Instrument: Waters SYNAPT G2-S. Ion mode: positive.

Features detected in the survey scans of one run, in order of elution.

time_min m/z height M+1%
9.41 757.5530 5.5e3 -
9.41 780.4321 5.2e3 -
9.41 833.5820 4.9e3 -
9.41 627.5316 4.8e3 39
9.41 844.4952 4.6e3 -
9.41 770.4585 4.5e3 -
9.41 788.4642 4.3e3 -
9.41 716.5186 4.3e3 40
9.41 828.4959 4.3e3 57
9.41 742.5335 3.2e3 -
9.41 801.6808 2.8e3 49
9.41 603.5324 2.7e3 -
9.41 718.5328 2.7e3 -
9.50 646.4051 7.0e4 35
9.50 687.4933 6.3e4 45
9.50 668.3863 3.7e4 -
9.50 703.4674 2.9e4 48
9.50 297.2393 1.7e4 -
9.50 658.4042 1.5e4 39
9.50 604.3581 1.5e4 -
9.50 732.4403 1.2e4 -
9.50 665.5115 1.2e4 51
9.50 812.5159 1.0e4 45
9.50 689.5565 9.0e3 42
9.50 802.4755 8.0e3 -
9.50 341.2659 7.8e3 -
9.50 337.2731 7.4e3 -
9.50 758.4560 7.0e3 44
9.50 754.4240 6.8e3 -
9.50 738.5016 6.2e3 -
9.50 619.3754 5.7e3 -
9.50 702.4280 5.6e3 -
9.50 782.5212 5.4e3 -
9.50 738.4289 5.1e3 -
9.50 778.5334 4.7e3 37
9.50 663.4617 4.3e3 -
9.50 742.4630 4.0e3 -
9.50 804.4705 3.6e3 -
9.50 714.5034 3.4e3 -
9.50 772.4723 3.4e3 -
9.50 844.4861 3.3e3 -
9.50 836.4915 3.0e3 -
9.50 728.4070 2.9e3 -
9.50 768.4393 2.9e3 -
9.50 790.4798 2.6e3 -
9.56 524.3703 7.6e6 43
9.56 546.3509 9.9e5 26
9.56 506.3586 2.4e5 -
9.56 482.3228 1.4e5 23
9.56 562.3249 1.4e5 -
9.56 487.2779 8.1e4 -
9.56 341.3048 3.4e4 -
9.56 443.3329 1.6e4 -
9.56 636.4202 1.6e4 -
9.56 660.4187 6.3e3 44
9.56 619.4362 5.3e3 32
9.56 808.5307 4.9e3 -
9.56 503.3312 4.3e3 -
9.64 550.3851 9.9e4 -
9.64 678.4323 7.7e4 40
9.64 672.4204 6.8e4 37
9.64 664.4161 4.3e4 36
9.64 700.4130 3.0e4 -
9.64 820.5824 2.6e4 50
9.64 686.3974 1.5e4 -
9.64 662.4372 1.2e4 -
9.64 684.4189 1.0e4 -
9.64 724.4517 8.4e3 -
9.64 848.5626 6.2e3 -
9.64 784.4738 5.7e3 42
9.64 761.4488 3.9e3 -
9.64 702.3754 3.2e3 -
9.71 804.5490 4.3e5 44
9.71 820.5232 9.7e4 44
9.71 608.3905 8.6e4 33
9.71 630.3723 7.7e4 -
9.71 830.5640 6.6e4 46
9.71 846.5397 2.8e4 45
9.71 708.4187 2.1e4 36
9.71 756.5469 1.7e4 -
9.71 698.4356 1.7e4 43
9.71 745.4744 1.2e4 -
9.71 834.5967 1.2e4 54
9.71 648.3839 1.1e4 -
9.71 842.5650 1.0e4 54
9.71 844.5302 7.0e3 63
9.71 710.4302 6.6e3 48
9.71 814.5681 6.4e3 -
9.71 170.0965 6.3e3 -
9.71 818.6035 5.7e3 -
9.71 840.5841 3.8e3 -
9.71 704.4553 3.4e3 -
9.77 622.4056 1.0e5 -
9.77 644.3879 3.4e4 33
9.77 686.4369 2.0e4 40
9.77 566.3436 1.8e4 -
9.77 311.2555 1.6e4 -
9.77 824.5573 1.6e4 38
9.77 792.5888 7.2e3 57
9.85 732.5516 3.2e5 39
9.85 770.5070 2.8e4 -
9.85 580.3585 1.9e4 -
9.85 538.3847 1.5e4 32
9.85 670.4037 9.7e3 -
9.85 706.5363 6.4e3 43
9.85 439.3405 5.3e3 -
9.85 175.1483 4.0e3 -
9.85 813.5071 3.2e3 -
9.85 635.4110 3.2e3 -
9.85 744.4758 2.8e3 -
9.85 161.1330 2.6e3 -
9.91 758.5674 2.1e6 44
9.91 780.5493 1.4e6 44
9.91 784.5815 3.9e5 45
9.91 796.5229 2.7e5 43
9.91 806.5644 2.6e5 45
9.91 754.5336 1.4e5 41
9.91 369.3511 8.8e4 27
9.91 822.5352 5.0e4 45
9.91 721.4755 3.3e4 43
9.91 838.5171 2.7e4 -
9.91 816.5363 2.1e4 -
9.91 712.4527 1.3e4 -
9.91 737.4502 7.8e3 -
9.91 747.4889 6.4e3 -
9.91 728.5177 5.5e3 -
9.91 818.5542 4.9e3 -
9.91 597.4833 3.7e3 -
9.91 788.5511 2.8e3 -
9.91 575.5007 2.8e3 -
9.99 678.4681 6.1e3 -
9.99 774.4921 2.8e3 -
10.05 788.5269 3.2e3 -
10.13 740.5196 1.4e4 51
10.13 781.0506 9.0e3 23
10.19 703.5725 1.0e4 45
10.33 828.5341 1.6e4 47
10.33 844.5167 1.1e4 -
10.33 725.5543 3.7e3 41
10.33 552.4006 3.6e3 26
10.33 762.5015 3.5e3 52
10.33 738.4539 3.1e3 44
10.33 849.5383 2.7e3 -
10.33 770.5036 2.7e3 -
10.39 788.5432 6.5e3 50
10.39 834.5117 3.7e3 -
10.39 810.5240 3.7e3 67
10.47 846.5466 1.2e4 -
10.47 814.5555 7.5e3 -
10.47 848.5473 5.9e3 61
10.47 836.5416 5.4e3 46
10.47 820.5112 4.0e3 39
10.47 700.4553 3.9e3 -
10.53 810.5987 1.1e4 54
10.53 749.5474 4.1e3 70
10.53 772.6207 3.5e3 57
10.53 789.5346 2.6e3 -
10.61 832.5753 6.4e3 49
10.61 808.5712 5.7e3 -
10.61 796.5816 5.5e3 68
10.61 818.5623 3.9e3 47
10.61 774.5266 3.5e3 36
10.61 794.6003 3.5e3 50
10.67 837.5981 6.4e3 -
10.73 834.5982 9.9e4 52
10.73 413.2647 5.4e3 -
10.87 679.4655 4.3e3 24
10.87 663.4938 4.2e3 43
10.87 797.5107 3.9e3 46
10.95 838.5563 2.0e4 48
10.95 820.5451 5.1e3 45
11.00 790.5568 4.8e4 45
11.00 812.5386 3.2e4 43
11.00 828.5129 1.6e4 42
11.00 772.5456 1.3e4 43
11.00 802.5358 3.6e3 52
11.08 814.5549 1.5e4 11
11.08 836.5383 9.5e3 39
11.08 816.5708 7.1e3 48
11.08 756.5481 3.4e3 -
11.08 848.5301 3.0e3 -
11.14 804.4983 1.0e4 -
11.14 794.5323 8.8e3 20
11.14 826.5116 6.5e3 -
11.14 818.5267 6.4e3 -
11.14 824.5278 3.8e3 34
11.20 686.4439 4.2e3 -
11.20 694.4339 4.1e3 -
11.28 643.4228 9.4e3 -
11.28 828.5504 8.2e3 57
11.48 778.5349 5.0e3 58
11.48 822.5572 4.6e3 46
11.48 800.5195 3.0e3 41
11.56 746.5664 3.0e3 44
11.56 659.3892 2.8e3 -
11.61 613.4772 9.7e3 38
11.61 629.4510 9.0e3 47
11.61 229.1409 2.7e3 -
11.75 708.5085 9.6e4 47
11.75 663.4507 3.9e4 45
11.75 685.4323 3.0e4 48
11.75 701.4065 1.6e4 48
11.75 826.5330 1.5e4 49
11.75 772.5826 3.3e3 -
11.81 804.5505 3.5e4 51
11.81 705.4825 1.4e4 45
11.81 689.5080 1.3e4 45
11.81 655.4662 1.0e4 43
11.81 639.4933 9.4e3 -
11.81 842.5076 7.8e3 53
11.81 712.5858 3.0e3 -
11.89 830.5663 4.6e4 53
11.89 836.6123 5.8e3 54
11.95 663.4937 8.9e3 -
12.03 810.5981 8.7e4 50
12.03 848.5542 1.8e4 55
12.03 818.5870 4.0e3 31
12.22 595.4088 4.5e3 -
12.22 754.5343 3.2e3 -
12.36 818.5721 2.8e3 69
12.56 780.5511 6.1e4 47
12.56 802.5333 2.8e4 51
12.56 818.5082 1.4e4 48
13.17 102.1279 2.8e3 -
13.22 124.0873 1.0e4 -
13.22 128.1434 4.8e3 -
13.30 670.6085 3.1e4 -
13.30 103.9558 1.7e4 -
13.30 630.6159 1.6e4 48
13.30 144.9823 9.4e3 -
13.30 105.9541 7.4e3 -
13.30 648.6260 4.2e3 -
13.30 146.9806 4.2e3 -
13.30 229.1413 3.6e3 -
13.36 828.5496 2.2e5 49
13.45 782.5668 1.2e6 44
13.45 760.5832 8.1e5 42
13.45 808.5813 6.6e5 42
13.45 806.5671 6.6e5 46
13.45 786.5991 6.0e5 44
13.45 804.5496 3.3e5 45
13.45 764.5203 1.6e5 46
13.45 756.5512 1.6e5 44
13.45 798.5389 1.6e5 44
13.45 830.5628 1.6e5 43
13.45 844.5235 1.3e5 49
13.45 824.5547 1.2e5 49
13.45 832.5810 1.1e5 42
13.45 768.5512 9.7e4 44
13.45 790.5351 9.1e4 3
13.45 792.5506 9.0e4 47
13.45 766.5342 8.7e4 40
13.45 734.5676 7.8e4 47
13.45 780.5496 7.2e4 44
13.45 813.6828 7.1e4 -
13.45 716.5210 6.8e4 41
13.45 740.5200 5.8e4 51
13.45 778.5336 5.3e4 44
13.45 834.5954 5.0e4 -
13.45 738.5032 4.9e4 46
13.45 812.6130 4.7e4 48
13.45 788.5168 4.4e4 46
13.45 791.5376 4.2e4 -
13.45 814.5335 3.8e4 45
13.45 762.5027 3.8e4 46
13.45 812.5181 3.6e4 55
13.45 742.5339 3.5e4 43
13.45 848.5470 3.4e4 -
13.45 787.6665 3.2e4 52
13.45 744.5504 3.1e4 -
13.45 184.0735 2.9e4 -
13.45 623.5019 2.6e4 45
13.45 802.5344 2.6e4 43
13.45 703.5733 2.1e4 -
13.45 575.5023 1.9e4 -
13.45 627.5320 1.7e4 -
13.45 795.5105 1.5e4 -
13.45 816.5427 1.5e4 -
13.45 625.5150 1.4e4 41
13.45 599.5016 1.4e4 36
13.45 651.5322 1.3e4 -
13.45 810.4966 1.1e4 -
13.45 759.6355 1.1e4 -
13.45 730.5397 1.0e4 33
13.45 773.5236 9.5e3 8
13.45 754.5369 9.3e3 -
13.45 544.2671 4.6e3 -
13.45 603.5311 2.9e3 -
13.51 478.3283 5.8e4 -
13.51 139.9883 5.0e4 -
13.51 100.9571 3.1e4 -
13.51 385.2730 9.0e3 -
13.51 361.2734 8.7e3 -
13.51 735.4252 2.6e3 -
13.57 113.9641 7.7e4 5
13.57 115.9795 2.6e3 -
13.65 111.9686 4.2e3 -
13.71 241.8842 1.3e4 -
13.71 213.8891 9.1e3 16
13.71 242.8881 4.3e3 -
13.71 184.8848 3.8e3 -
13.71 156.8904 3.6e3 -
13.79 131.9302 9.1e3 -
13.79 133.9286 3.9e3 -
13.85 258.8864 2.8e3 -
13.85 217.8596 2.6e3 -
13.93 137.9879 3.0e4 8
